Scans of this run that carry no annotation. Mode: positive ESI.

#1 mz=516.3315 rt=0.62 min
60.083 (3), 102.128 (81), 119.086 (3), 415.209 (5), 437.196 (21), 453.169 (4), 454.174 (2), 460.286 (2), 471.175 (5), 502.315 (100), 513.180 (27), 514.191 (14), 514.321 (22), 516.332 (72)

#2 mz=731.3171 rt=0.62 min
415.214 (3), 437.194 (6), 453.167 (100), 502.316 (28), 513.181 (8), 514.179 (4), 514.319 (6), 516.332 (33)

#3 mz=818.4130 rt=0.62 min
119.086 (10), 281.140 (4), 387.183 (13), 404.206 (8), 415.212 (52), 432.239 (36), 437.194 (5), 453.169 (100), 502.312 (20), 513.180 (6), 514.180 (3), 514.316 (4), 516.331 (21), 818.419 (17)

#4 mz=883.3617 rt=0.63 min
437.195 (100), 453.168 (12), 469.165 (2), 851.402 (21)

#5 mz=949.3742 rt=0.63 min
437.195 (100), 453.170 (56), 469.164 (7), 535.169 (10), 851.400 (28), 883.377 (4), 949.378 (8)

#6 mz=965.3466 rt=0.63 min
437.194 (57), 453.168 (100), 469.165 (4), 535.169 (11), 551.148 (10), 851.399 (20), 867.373 (5), 883.378 (3), 949.375 (8), 965.348 (11)

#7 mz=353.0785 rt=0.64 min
149.060 (100), 315.123 (16), 332.148 (4), 353.079 (48)

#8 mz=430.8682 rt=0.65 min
119.084 (10), 133.065 (100), 135.080 (3), 151.075 (5), 263.128 (6), 279.125 (9), 297.134 (35), 315.127 (7), 332.150 (3), 353.080 (61), 353.174 (5), 397.200 (77), 397.295 (3), 414.197 (5)

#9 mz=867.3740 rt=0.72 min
451.730 (5), 453.167 (100), 454.058 (13), 454.252 (5), 454.395 (20), 454.721 (19), 454.882 (15), 455.063 (9), 867.371 (29)

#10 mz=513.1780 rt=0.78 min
437.194 (35), 453.160 (8), 471.173 (3), 473.266 (100), 513.181 (27)

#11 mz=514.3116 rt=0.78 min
100.114 (4), 119.087 (3), 203.025 (2), 251.059 (3), 337.096 (4), 379.104 (4), 415.214 (3), 437.194 (39), 453.162 (14), 454.163 (4), 471.170 (8), 473.157 (2), 473.265 (100), 497.371 (3)

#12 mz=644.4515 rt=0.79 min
230.248 (100), 379.115 (2), 415.214 (2), 437.194 (17), 453.163 (6), 454.165 (3), 471.175 (4), 472.169 (3), 473.265 (51), 513.179 (22), 514.184 (11), 514.316 (12), 514.396 (8), 644.447 (27)

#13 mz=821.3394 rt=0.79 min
230.248 (84), 407.139 (18), 407.183 (8), 435.164 (2), 437.196 (17), 453.167 (100), 454.165 (2), 473.264 (26), 513.180 (12), 514.186 (6), 514.316 (7), 514.396 (5), 644.452 (20)

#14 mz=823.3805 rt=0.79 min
230.248 (16), 407.138 (14), 407.182 (4), 409.175 (19), 437.193 (100), 453.168 (80), 454.168 (5), 455.165 (11), 473.265 (9), 513.178 (4), 644.453 (9), 821.318 (3), 821.359 (7), 823.381 (50)

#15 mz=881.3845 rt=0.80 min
437.195 (69), 451.156 (6), 451.210 (14), 453.167 (32), 467.184 (100), 851.398 (12), 865.404 (5), 881.390 (15)

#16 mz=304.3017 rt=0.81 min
58.069 (6), 91.055 (11), 113.061 (5), 145.099 (3), 212.238 (65), 257.236 (4), 269.160 (4), 269.215 (5), 274.115 (4), 274.185 (3), 274.203 (3), 274.274 (100), 287.217 (4), 304.299 (88)

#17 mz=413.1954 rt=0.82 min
115.076 (3), 133.065 (27), 175.015 (24), 212.238 (4), 231.078 (5), 263.128 (5), 274.272 (8), 275.065 (7), 279.124 (13), 304.301 (14), 331.131 (80), 387.194 (100), 404.222 (8), 413.195 (11)

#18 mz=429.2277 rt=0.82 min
119.087 (29), 133.065 (17), 133.102 (21), 175.015 (13), 274.277 (8), 279.123 (15), 304.301 (12), 313.122 (10), 331.132 (61), 369.184 (11), 387.192 (100), 404.222 (8), 413.196 (14), 429.225 (30)

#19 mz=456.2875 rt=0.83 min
88.113 (4), 453.168 (100)

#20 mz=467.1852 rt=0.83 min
450.152 (2), 453.167 (43), 456.172 (71), 456.276 (15), 456.350 (3), 467.183 (100)

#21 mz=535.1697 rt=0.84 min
437.192 (9), 453.169 (100), 456.173 (25), 456.276 (5), 467.183 (81), 475.149 (17), 535.170 (20)

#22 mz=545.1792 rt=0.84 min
425.146 (4), 437.193 (11), 453.167 (100), 456.170 (9), 467.183 (35), 475.149 (21), 489.121 (73), 535.166 (20), 535.326 (43), 545.183 (66)

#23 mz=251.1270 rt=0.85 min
121.031 (4), 133.064 (53), 149.021 (19), 175.140 (2), 177.054 (4), 212.236 (7), 230.247 (100), 251.124 (5)

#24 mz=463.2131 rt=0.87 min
59.062 (14), 133.100 (7), 135.078 (4), 149.094 (8), 230.249 (5), 295.156 (5), 365.138 (4), 381.106 (10), 418.218 (6), 429.227 (94), 435.157 (100), 446.249 (29), 446.319 (12), 463.212 (26)

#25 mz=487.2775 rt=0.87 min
59.062 (43), 88.114 (7), 119.086 (5), 295.145 (4), 365.130 (3), 381.113 (16), 418.219 (8), 429.227 (66), 435.154 (63), 446.249 (22), 446.320 (10), 463.212 (47), 463.267 (30), 487.282 (100)

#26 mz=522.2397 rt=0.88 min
260.991 (4), 337.021 (9), 393.084 (34), 429.228 (5), 435.155 (5), 449.148 (100), 463.212 (3), 463.265 (3), 487.277 (18), 505.222 (3), 522.238 (17)

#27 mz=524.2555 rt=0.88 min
331.129 (10), 337.022 (4), 377.090 (5), 387.191 (8), 393.085 (14), 395.100 (16), 433.152 (6), 449.147 (35), 451.162 (100), 487.281 (2), 507.225 (7), 522.238 (5), 524.253 (14)

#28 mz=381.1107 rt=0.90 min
163.075 (26), 343.155 (15), 360.193 (2), 365.136 (82), 381.111 (100)

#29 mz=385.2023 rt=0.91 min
133.064 (100), 163.074 (8), 251.126 (33), 343.156 (9), 365.135 (57), 381.110 (91), 381.202 (3), 385.203 (5)

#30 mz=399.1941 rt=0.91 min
119.086 (21), 133.065 (54), 227.043 (4), 251.128 (38), 287.067 (7), 287.087 (3), 317.117 (7), 343.134 (51), 365.136 (53), 381.109 (100), 385.206 (11), 385.260 (5), 385.338 (5), 399.196 (43)

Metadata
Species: Mus musculus
Sample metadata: time: 1 year old; material: retinal tissue; genotype: ABCA1/ABCG1 double knockout, macrophage specific (LysM Cre); method: QTOF positive mode; sex: female
Study: Metabolomics Workbench ST000681 - GNPS - Retinal tissue knockout to study efflux of cholesterol (AGCA1/G1 double KO - TY and LysM cre)
MassIVE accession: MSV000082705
